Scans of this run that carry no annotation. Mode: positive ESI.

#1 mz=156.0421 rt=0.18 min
abundant (over 20%) at m/z 156.042.
less abundant (5 to 20%) at m/z 72.937 / 74.097 / 113.964 / 114.966 / 130.063 / 132.959.
low abundance (up to 5%) at m/z 54.980 / 57.931 / 73.938 / 81.890 / 86.116 / 90.948 / 114.948 / 131.974 / 132.977.

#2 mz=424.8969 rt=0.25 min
abundant (over 20%) at m/z 90.977 / 220.934 / 288.922.
low abundance (up to 5%) at m/z 99.012 / 154.808 / 182.957.

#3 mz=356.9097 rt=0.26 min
abundant (over 20%) at m/z 90.977 / 220.934 / 288.922.
less abundant (5 to 20%) at m/z 176.177.

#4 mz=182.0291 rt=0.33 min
abundant (over 20%) at m/z 159.013.
less abundant (5 to 20%) at m/z 116.966 / 130.982 / 144.997 / 156.997.
low abundance (up to 5%) at m/z 65.922 / 72.914 / 80.945 / 89.865 / 131.952 / 154.982 / 175.008 / 176.980.

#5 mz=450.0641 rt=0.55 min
abundant (over 20%) at m/z 84.960 / 172.010 / 190.020 / 234.011 / 243.995 / 262.005 / 450.065.
less abundant (5 to 20%) at m/z 122.060 / 216.000 / 224.023 / 291.008 / 291.992 / 343.799 / 430.743.
low abundance (up to 5%) at m/z 62.027 / 341.252.

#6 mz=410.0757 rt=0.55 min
abundant (over 20%) at m/z 204.007 / 348.075 / 410.075.
less abundant (5 to 20%) at m/z 62.982 / 78.959 / 139.013 / 166.024 / 251.021 / 252.006 / 269.033.
low abundance (up to 5%) at m/z 81.082 / 87.977 / 105.928 / 151.047 / 173.960 / 224.110.

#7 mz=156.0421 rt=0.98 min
abundant (over 20%) at m/z 156.042.
less abundant (5 to 20%) at m/z 72.937 / 74.097 / 113.964 / 114.966 / 130.063 / 131.974 / 132.976.
low abundance (up to 5%) at m/z 73.938 / 90.948 / 114.948 / 132.959 / 140.077.

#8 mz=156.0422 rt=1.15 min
abundant (over 20%) at m/z 156.042.
less abundant (5 to 20%) at m/z 72.937 / 74.097 / 113.963 / 114.966 / 130.063 / 131.974 / 132.976.
low abundance (up to 5%) at m/z 73.938 / 90.948 / 99.087 / 115.964 / 132.957 / 142.051 / 143.019 / 150.832.

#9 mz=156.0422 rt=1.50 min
abundant (over 20%) at m/z 156.042.
less abundant (5 to 20%) at m/z 72.937 / 74.097 / 113.964 / 114.965 / 130.063 / 131.974.
low abundance (up to 5%) at m/z 73.938 / 91.948 / 117.943 / 123.077 / 132.976.

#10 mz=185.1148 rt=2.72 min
abundant (over 20%) at m/z 84.960 / 102.970 / 143.997 / 162.007 / 185.115.
less abundant (5 to 20%) at m/z 120.981 / 125.986 / 134.012.
low abundance (up to 5%) at m/z 72.081 / 104.048 / 107.865 / 116.002 / 117.980.

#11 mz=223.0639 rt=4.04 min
abundant (over 20%) at m/z 64.906 / 148.863 / 176.979 / 199.996 / 223.063.

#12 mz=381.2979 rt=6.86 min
abundant (over 20%) at m/z 381.296.
less abundant (5 to 20%) at m/z 271.704.

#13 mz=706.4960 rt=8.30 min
abundant (over 20%) at m/z 383.140 / 439.202 / 495.266 / 551.329 / 607.388.
less abundant (5 to 20%) at m/z 57.070 / 327.078 / 663.452.
low abundance (up to 5%) at m/z 69.095 / 195.163 / 351.108 / 496.198 / 514.692 / 525.833.

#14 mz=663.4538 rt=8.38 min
abundant (over 20%) at m/z 57.070 / 327.078 / 383.140 / 439.203 / 495.266 / 551.328.
less abundant (5 to 20%) at m/z 607.391.
low abundance (up to 5%) at m/z 59.963 / 140.942 / 147.117 / 180.062 / 182.846 / 243.829 / 251.047 / 252.236 / 307.110 / 348.066 / 348.926 / 663.462.

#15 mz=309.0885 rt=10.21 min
abundant (over 20%) at m/z 268.062.
less abundant (5 to 20%) at m/z 227.035 / 228.019 / 229.014 / 309.088.
low abundance (up to 5%) at m/z 90.977 / 121.966 / 138.993 / 144.982 / 186.992 / 204.020 / 210.009 / 211.004 / 245.046 / 251.035.

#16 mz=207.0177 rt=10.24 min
abundant (over 20%) at m/z 115.964 / 133.975.
less abundant (5 to 20%) at m/z 116.972 / 156.991 / 165.991 / 184.001.
low abundance (up to 5%) at m/z 84.946 / 102.956 / 124.087 / 138.980 / 142.975.

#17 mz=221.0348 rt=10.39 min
abundant (over 20%) at m/z 198.018.
less abundant (5 to 20%) at m/z 84.960 / 154.029 / 156.969 / 221.035.
low abundance (up to 5%) at m/z 53.957 / 57.935 / 78.100 / 102.970 / 103.023 / 112.087 / 192.911 / 199.057.

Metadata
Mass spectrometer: Q Exactive
Treatment: Amoxicillin
Drug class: beta-lactam
Extract: methanol-water (1:1)
Method: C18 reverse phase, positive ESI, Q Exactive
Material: drug tablet or capsule
Title: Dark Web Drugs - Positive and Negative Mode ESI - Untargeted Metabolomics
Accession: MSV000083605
